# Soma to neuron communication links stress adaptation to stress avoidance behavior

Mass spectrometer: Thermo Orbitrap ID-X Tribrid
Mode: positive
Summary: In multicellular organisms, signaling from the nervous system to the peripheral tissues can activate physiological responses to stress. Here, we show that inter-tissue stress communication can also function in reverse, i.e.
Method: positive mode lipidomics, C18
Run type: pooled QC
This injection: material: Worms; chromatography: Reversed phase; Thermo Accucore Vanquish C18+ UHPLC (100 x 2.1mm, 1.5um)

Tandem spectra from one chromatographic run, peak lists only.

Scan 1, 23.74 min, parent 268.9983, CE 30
63.0138=27
104.9923=100
181.2040=23
195.8945=29

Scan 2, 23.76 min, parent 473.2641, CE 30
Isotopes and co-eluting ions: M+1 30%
59.0604=100
106.3775=23
126.2980=23
138.2404=25

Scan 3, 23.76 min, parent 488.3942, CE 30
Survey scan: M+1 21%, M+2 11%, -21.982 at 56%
57.6597=100
60.6053=91
73.2257=98
76.7121=93
80.6273=89
88.1125=100
168.7678=83
186.4102=91

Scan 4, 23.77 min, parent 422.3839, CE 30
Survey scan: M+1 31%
77.1983=85
95.5153=100

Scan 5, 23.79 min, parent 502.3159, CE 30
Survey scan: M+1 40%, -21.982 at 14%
59.1504=26
63.3791=25
63.4775=23
65.4333=25
71.0803=23
75.6096=25
88.1121=100
98.4615=23
101.9289=29
102.3355=24
106.7826=25
115.7068=25
128.5045=25
135.2030=26

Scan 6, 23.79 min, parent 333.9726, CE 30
58.1453=66
70.2243=61
70.5524=63
99.7964=77
104.9924=100
109.7577=66
117.0662=75
194.9259=79

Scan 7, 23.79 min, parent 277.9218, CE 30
107.9667=100
146.1536=45
242.1297=39
249.1939=40
256.1322=36

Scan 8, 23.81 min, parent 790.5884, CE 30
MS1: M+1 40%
128.0926=56
133.0857=100
285.3280=53
538.6213=69
541.3305=61

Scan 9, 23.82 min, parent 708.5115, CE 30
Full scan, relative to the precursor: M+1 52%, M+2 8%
119.1599=25
234.8747=40
412.8987=31
419.9004=38
495.2677=91
551.3302=68
607.3957=100

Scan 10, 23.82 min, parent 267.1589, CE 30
52.6310=83
75.4127=86
85.1283=74
89.7238=85
103.4897=83
105.2645=100
132.1981=82
240.0296=86

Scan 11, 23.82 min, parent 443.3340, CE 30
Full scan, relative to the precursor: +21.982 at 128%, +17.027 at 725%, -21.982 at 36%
75.9385=21
114.8759=20
162.8969=21
443.3338=100

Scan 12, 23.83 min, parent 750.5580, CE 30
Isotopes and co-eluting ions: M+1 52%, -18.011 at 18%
88.1119=100

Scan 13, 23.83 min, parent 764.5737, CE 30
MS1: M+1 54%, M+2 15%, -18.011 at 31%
102.1274=100

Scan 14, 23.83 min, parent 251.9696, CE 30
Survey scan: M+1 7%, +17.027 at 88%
65.3989=17
86.1720=17
89.9689=16
98.4764=18
102.1274=100
105.0360=18
110.7764=18
124.4020=18
163.2488=18

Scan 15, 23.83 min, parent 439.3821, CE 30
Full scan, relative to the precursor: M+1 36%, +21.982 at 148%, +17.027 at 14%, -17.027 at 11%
67.1939=79
73.2080=83
91.5897=100
120.5095=82
250.6848=91

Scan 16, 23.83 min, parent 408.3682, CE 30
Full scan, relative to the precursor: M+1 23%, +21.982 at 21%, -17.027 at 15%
107.3533=93
308.0348=100

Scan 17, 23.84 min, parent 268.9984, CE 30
54.4192=26
73.7976=25
90.6860=26
91.4729=22
104.9922=100
128.5783=23
200.1005=21
204.6446=20

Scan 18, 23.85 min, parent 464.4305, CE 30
71.0632=5
74.0963=100
88.1119=13
345.8893=6

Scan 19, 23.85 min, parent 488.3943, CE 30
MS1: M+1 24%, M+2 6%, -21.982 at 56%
87.0439=100
88.1119=89
363.7482=75
427.7989=98

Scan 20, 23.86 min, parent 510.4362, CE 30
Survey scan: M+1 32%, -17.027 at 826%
69.1751=85
74.3631=90
125.0344=99
171.2537=89
264.6489=89
275.5929=76
284.6470=77
292.6710=100

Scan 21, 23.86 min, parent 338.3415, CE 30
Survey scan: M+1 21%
68.0004=30
102.1271=33
256.2631=51
338.3431=100

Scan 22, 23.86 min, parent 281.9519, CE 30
50.3424=55
56.2087=58
59.1269=46
63.4127=50
94.9536=52
104.9925=100

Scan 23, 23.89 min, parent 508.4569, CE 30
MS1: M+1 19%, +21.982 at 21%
68.9085=40
88.1122=100
118.1220=47
165.1480=41

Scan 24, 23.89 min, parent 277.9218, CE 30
69.3421=33
91.9841=29
107.9667=100
124.4981=29
146.1533=55

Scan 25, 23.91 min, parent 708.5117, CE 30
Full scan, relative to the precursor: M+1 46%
89.0594=38
168.8103=30
293.9168=32
495.2662=76
551.3265=71
607.3887=100
663.4531=59

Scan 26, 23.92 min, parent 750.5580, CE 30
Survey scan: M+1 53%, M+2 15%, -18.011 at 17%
88.1119=100

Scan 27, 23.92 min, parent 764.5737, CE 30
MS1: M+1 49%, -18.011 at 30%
102.1276=100
295.1998=3
363.9964=3

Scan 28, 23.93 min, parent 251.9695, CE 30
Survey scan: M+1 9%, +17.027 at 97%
81.1915=20
90.2632=21
102.1276=100
123.4392=25
148.5223=23
205.6985=21
215.8227=22

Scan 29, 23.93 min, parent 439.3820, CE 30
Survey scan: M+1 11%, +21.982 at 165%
89.0593=72
133.0854=100
389.8221=71
394.0584=70

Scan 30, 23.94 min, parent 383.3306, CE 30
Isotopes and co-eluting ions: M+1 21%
59.8702=14
64.5023=13
73.3432=15
81.8017=13
342.4025=12
383.3314=100

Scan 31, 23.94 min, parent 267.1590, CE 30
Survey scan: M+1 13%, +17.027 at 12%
146.3801=100
209.4538=83
219.8507=76

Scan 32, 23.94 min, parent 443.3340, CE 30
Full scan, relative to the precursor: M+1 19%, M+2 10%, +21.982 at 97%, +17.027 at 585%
83.5111=20
91.0464=26
107.8906=22
116.2314=21
260.5032=23
443.3367=100

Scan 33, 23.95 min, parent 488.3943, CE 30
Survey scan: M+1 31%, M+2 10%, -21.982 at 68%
88.1118=100
119.7399=79
168.6558=71
253.2924=76

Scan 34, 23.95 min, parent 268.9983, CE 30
58.4811=25
104.9921=100
113.4449=27
156.9095=26

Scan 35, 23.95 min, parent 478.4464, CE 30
88.1118=100

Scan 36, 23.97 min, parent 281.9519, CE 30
88.9988=93
104.9920=100
159.9355=97
231.9853=88

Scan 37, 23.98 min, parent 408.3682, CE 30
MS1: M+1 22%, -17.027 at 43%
62.8741=100
107.1093=89
173.4257=80
254.5722=97
307.3282=84

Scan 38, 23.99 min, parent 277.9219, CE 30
55.6095=34
80.2986=30
90.4742=34
107.9664=100
146.1542=50
146.5264=30
242.5590=33

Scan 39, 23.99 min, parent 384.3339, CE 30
54.8938=44
88.1121=79
113.8582=46
156.8691=40
384.3327=100

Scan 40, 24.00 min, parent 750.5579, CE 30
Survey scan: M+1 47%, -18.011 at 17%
88.1119=100

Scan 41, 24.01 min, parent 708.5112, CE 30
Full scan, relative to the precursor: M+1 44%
175.8110=32
495.2686=65
551.3339=100
607.3870=50

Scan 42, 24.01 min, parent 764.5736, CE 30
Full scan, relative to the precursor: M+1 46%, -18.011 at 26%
102.1276=100

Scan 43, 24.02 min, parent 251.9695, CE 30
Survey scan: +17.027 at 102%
51.9699=14
64.0686=14
98.9702=15
102.1275=100

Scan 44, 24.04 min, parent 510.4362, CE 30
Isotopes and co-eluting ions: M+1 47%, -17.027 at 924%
87.0439=88
179.5688=97
235.6488=83
396.0081=100
453.2895=97

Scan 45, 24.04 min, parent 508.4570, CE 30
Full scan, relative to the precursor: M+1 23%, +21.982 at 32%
54.3953=30
58.1508=30
88.1119=100
131.7998=29
178.5276=30
248.9120=31
349.6900=32

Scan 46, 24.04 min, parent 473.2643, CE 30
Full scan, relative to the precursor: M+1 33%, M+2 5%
59.0604=100
77.0134=34
87.9970=25
100.9712=26
117.0625=27
125.9958=26

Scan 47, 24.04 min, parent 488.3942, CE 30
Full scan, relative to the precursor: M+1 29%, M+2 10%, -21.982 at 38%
88.1120=100
201.9968=69
244.2815=60

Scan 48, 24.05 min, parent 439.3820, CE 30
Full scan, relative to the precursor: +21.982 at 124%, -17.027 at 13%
57.8370=71
89.0591=78
114.5677=78
154.0428=100

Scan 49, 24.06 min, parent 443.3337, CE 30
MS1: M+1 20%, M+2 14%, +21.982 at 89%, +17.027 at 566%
103.9768=22
154.9876=21
158.0767=22
443.3365=100

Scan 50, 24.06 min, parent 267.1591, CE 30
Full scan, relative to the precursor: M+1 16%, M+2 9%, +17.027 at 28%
61.0475=89
81.0591=81
96.9657=81
144.8967=84
207.1219=100

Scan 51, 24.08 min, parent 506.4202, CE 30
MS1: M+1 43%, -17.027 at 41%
53.8961=41
88.1120=100
147.0142=44
194.2155=35

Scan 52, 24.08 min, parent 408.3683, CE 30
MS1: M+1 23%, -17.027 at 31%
62.6253=41
64.2401=47
124.4250=49
184.2822=44
195.1230=100
374.1848=52

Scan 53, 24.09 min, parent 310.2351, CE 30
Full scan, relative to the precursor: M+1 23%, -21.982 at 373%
52.2713=28
64.2178=25
85.7369=26
113.2399=25
141.8877=27
310.2366=100

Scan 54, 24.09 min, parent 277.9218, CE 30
51.6863=32
55.2588=27
60.1274=27
71.7505=25
79.7288=27
107.9666=100
116.5928=28
146.1542=25
251.9616=24

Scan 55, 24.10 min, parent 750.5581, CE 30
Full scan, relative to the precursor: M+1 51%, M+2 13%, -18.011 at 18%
88.1119=100

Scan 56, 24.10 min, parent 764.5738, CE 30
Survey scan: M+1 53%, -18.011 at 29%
102.1275=100
244.9477=3

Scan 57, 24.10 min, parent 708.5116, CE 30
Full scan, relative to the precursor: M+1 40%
94.1183=49
142.9049=42
157.9173=41
208.8902=44
495.2686=70
551.3289=100
607.3920=81
663.4592=56

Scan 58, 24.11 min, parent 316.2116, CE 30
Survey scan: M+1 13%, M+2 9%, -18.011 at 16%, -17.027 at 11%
57.6287=88
62.0136=82
95.3294=85
101.1496=83
121.1385=87
131.2222=83
209.6263=94
316.2132=100

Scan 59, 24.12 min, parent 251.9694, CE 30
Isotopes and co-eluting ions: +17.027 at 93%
96.3268=16
102.1275=100
214.3793=18

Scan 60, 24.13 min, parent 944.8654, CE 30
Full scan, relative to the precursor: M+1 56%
142.5935=100
266.5672=89

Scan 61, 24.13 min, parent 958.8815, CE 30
120.2094=98
199.7242=100
664.1016=91

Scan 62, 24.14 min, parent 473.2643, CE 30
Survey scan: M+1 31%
56.0598=20
59.0602=100
92.0037=23
174.1007=20

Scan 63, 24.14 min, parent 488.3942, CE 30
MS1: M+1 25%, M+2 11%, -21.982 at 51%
51.9831=88
88.1117=99
255.2961=100

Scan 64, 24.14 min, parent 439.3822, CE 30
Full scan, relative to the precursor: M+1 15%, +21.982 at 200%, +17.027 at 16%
66.9627=92
102.8832=84
117.0429=88
125.0339=85
153.0951=100
173.8083=91
181.9823=86
209.0233=83
237.2083=88
237.9052=86
254.2143=84
301.8408=88
326.8008=92
331.2677=90

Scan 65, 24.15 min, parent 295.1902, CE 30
103.6103=97
129.7287=100

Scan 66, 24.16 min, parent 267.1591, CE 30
57.4444=92
129.8204=96
143.3038=100
195.2044=86
224.5902=94

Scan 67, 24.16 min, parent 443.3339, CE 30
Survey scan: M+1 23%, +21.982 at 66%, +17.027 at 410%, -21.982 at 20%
131.0364=25
385.4335=26
427.8481=26
443.3362=100

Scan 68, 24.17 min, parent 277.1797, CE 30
59.8468=29
65.2348=30
73.5122=30
77.6008=33
107.9665=100
146.1540=51
267.0747=31
269.4041=29

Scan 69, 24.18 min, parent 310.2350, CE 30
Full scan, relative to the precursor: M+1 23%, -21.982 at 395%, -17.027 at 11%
64.9337=23
66.9086=22
107.9677=21
272.2010=26
310.2368=100

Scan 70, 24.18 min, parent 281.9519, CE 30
51.9696=43
85.0716=40
104.9923=100

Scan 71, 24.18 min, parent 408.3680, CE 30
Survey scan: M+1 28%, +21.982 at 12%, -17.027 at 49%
63.0626=97
102.0219=84
146.0249=90
202.0064=81
318.7727=100
328.1909=86
399.2394=91

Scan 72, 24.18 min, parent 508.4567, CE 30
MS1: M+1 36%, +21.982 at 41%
88.1123=100
189.0225=38
379.0761=37
385.3900=38

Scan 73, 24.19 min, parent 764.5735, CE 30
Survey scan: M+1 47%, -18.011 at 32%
102.1275=100

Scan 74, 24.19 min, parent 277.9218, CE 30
50.8703=38
54.1387=37
60.7907=36
97.5911=36
107.9666=100
146.1548=53
150.7219=42
233.8708=34

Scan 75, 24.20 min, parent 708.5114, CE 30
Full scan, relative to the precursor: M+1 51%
113.8483=30
143.0116=29
196.1738=29
337.8931=35
495.2647=79
517.9578=28
551.3295=100
607.3887=66

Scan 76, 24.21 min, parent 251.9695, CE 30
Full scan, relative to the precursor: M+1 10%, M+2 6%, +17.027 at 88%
55.7441=22
67.3335=18
69.2728=19
69.6639=17
75.0077=17
102.1274=100
104.8338=19
120.7622=17
134.1432=20
160.3466=19
217.5578=21

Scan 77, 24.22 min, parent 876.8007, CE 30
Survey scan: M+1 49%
577.5191=100

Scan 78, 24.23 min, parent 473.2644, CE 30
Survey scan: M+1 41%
59.0603=100
62.8423=20
66.6731=20
74.5469=23
332.6665=18
399.5352=21

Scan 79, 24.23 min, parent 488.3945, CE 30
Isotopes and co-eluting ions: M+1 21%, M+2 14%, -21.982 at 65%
81.8225=100
94.4583=71
101.7256=76
126.4762=74
142.0412=76
205.4874=80
343.0946=73
372.0147=73

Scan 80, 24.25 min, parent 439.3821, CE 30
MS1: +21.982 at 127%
52.9618=85
55.3408=79
61.6476=78
122.3561=92
133.0857=100
173.4505=80
238.5286=73
383.5875=86

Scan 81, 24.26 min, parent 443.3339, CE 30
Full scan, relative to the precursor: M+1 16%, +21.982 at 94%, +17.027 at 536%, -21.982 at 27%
85.0379=17
426.2768=20
431.8412=21
443.3350=100

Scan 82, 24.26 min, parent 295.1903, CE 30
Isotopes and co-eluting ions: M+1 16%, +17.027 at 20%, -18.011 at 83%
53.1051=90
55.0638=100
56.6238=89
72.1457=97
85.3303=83
110.4116=96
111.0502=86

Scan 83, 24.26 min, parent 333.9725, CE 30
104.9919=100
109.2019=54
117.3687=54
211.2680=59

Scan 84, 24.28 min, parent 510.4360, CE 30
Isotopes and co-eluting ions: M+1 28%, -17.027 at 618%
58.8805=75
79.2115=75
97.4817=100
151.4388=88
227.3183=79
359.7863=82
397.5211=84

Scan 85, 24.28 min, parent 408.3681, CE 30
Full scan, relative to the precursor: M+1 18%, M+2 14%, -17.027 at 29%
65.2216=71
79.2524=100
158.2090=83
199.7686=82
283.2328=81

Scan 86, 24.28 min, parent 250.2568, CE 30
50.0048=20
63.9494=17
107.9668=32
118.1224=41
119.1261=19
132.1375=100
133.1418=91
247.2373=18

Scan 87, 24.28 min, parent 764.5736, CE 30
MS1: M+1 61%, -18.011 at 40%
102.1275=100
441.5231=3

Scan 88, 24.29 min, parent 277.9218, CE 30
67.7397=36
86.8966=33
107.9668=100
149.3248=39
149.6190=36

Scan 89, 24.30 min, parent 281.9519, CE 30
54.4357=47
59.4399=40
60.6064=47
104.9924=100
128.1988=38
155.3900=44
171.3482=45

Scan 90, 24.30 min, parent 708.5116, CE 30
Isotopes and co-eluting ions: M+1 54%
88.1937=26
116.5629=26
193.3710=23
495.2694=85
551.3297=100
607.3948=42

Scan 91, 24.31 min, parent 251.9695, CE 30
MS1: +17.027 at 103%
90.6590=20
95.7209=23
102.1277=100
115.7718=22
117.0914=23
147.4174=24
204.0560=22
